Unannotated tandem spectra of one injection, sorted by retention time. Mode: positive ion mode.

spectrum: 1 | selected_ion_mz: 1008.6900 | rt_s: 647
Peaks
86.1014  44
183.1185  20
185.1719  29
199.1869  51
201.1313  38
213.1669  30
227.1825  46
229.1263  46
328.1959  72
338.2457  82
342.2174  36
356.2544  100
441.2830  53
451.3320  41
455.3204  30
469.3410  43
582.4238  19
671.4496  25
$$$$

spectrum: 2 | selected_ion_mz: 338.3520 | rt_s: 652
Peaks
69.0747  49
71.0886  18
79.0586  57
81.0739  45
83.0539  17
83.0896  100
86.0644  16
91.0592  36
93.0748  84
95.0899  87
97.0692  54
97.1058  68
107.0921  54
109.1066  17
111.0862  28
111.1230  16
121.1058  38
135.1220  28
$$$$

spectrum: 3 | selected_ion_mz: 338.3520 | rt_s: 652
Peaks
67.0580  23
69.0726  76
77.0440  22
79.0583  40
81.0742  69
83.0543  21
83.0898  95
91.0592  29
93.0743  67
95.0901  100
97.0695  34
97.1054  57
100.0810  30
107.0912  46
109.1073  25
111.0838  15
121.1072  48
135.1228  26
$$$$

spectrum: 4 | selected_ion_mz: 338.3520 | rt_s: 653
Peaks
69.0723  65
77.0422  19
79.0590  42
81.0733  52
83.0537  18
83.0901  70
91.0601  22
93.0745  100
95.0902  80
97.0684  32
97.1052  74
100.0802  24
107.0907  43
109.1068  25
111.1227  21
121.1071  33
135.1193  21
149.1363  16
$$$$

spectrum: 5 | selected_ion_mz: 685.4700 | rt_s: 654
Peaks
86.1004  64
154.1643  8
183.1216  9
185.1723  8
199.1885  100
200.1905  9
201.1293  55
202.1357  7
213.1677  8
215.1135  10
227.1830  33
228.1819  5
229.1269  14
267.2531  6
282.1958  7
328.1955  18
342.2105  11
395.2818  5
$$$$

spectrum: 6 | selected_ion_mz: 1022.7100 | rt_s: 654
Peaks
86.1012  69
185.1722  44
199.1872  47
201.1299  67
213.1676  68
227.1833  62
229.1253  64
245.1944  28
328.1969  100
338.2437  78
352.2578  90
356.2547  44
360.2237  29
370.2695  66
427.2665  28
441.2857  58
451.3319  51
469.3386  69
$$$$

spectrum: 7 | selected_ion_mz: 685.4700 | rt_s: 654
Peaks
86.1002  55
87.1054  5
154.1665  6
183.1203  15
185.1731  8
199.1878  100
200.1905  6
201.1307  49
202.1345  6
213.1675  8
215.1131  6
227.1841  56
229.1236  8
245.1897  6
267.2475  10
296.2048  7
328.1998  16
395.2777  8
$$$$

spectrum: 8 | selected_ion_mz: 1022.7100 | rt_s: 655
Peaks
86.1013  54
185.1719  63
199.1880  38
201.1330  32
213.1674  88
227.1846  33
229.1250  40
245.1960  26
328.1977  100
342.2152  28
352.2601  56
356.2567  49
370.2675  54
427.2731  28
441.2850  60
451.3311  57
469.3416  64
582.4221  30
$$$$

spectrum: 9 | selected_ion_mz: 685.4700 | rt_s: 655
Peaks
86.1013  73
154.1663  12
183.1178  8
185.1703  11
199.1873  100
200.1896  10
201.1312  55
215.1086  12
227.1852  64
228.1834  6
229.1262  22
245.1916  7
267.2514  7
295.2455  5
296.2046  10
328.1951  18
342.2078  9
491.3376  6
$$$$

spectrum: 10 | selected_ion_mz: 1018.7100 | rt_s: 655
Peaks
86.1012  88
185.1708  41
199.1883  42
227.1858  40
253.2350  38
282.1878  31
296.2045  50
306.2538  40
328.2004  30
334.2478  90
352.2610  100
395.2774  67
419.3425  70
437.3497  38
447.3366  58
465.3437  47
560.4149  38
667.4538  53
$$$$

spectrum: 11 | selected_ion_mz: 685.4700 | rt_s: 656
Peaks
86.1007  58
154.1669  10
183.1213  13
185.1701  21
199.1880  100
200.1901  10
201.1300  65
202.1307  6
213.1610  8
215.1103  16
227.1823  55
229.1263  16
245.1918  10
296.2083  13
328.1989  24
342.2133  8
395.2736  6
441.2823  9
$$$$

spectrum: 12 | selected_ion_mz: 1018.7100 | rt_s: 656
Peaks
86.1006  72
185.1738  37
227.1807  38
282.1913  27
296.2084  45
328.1983  29
334.2483  58
342.2082  36
352.2586  100
370.2641  29
395.2795  63
419.3413  68
447.3333  44
465.3512  49
483.3549  26
560.4205  50
578.4371  29
667.4561  34
$$$$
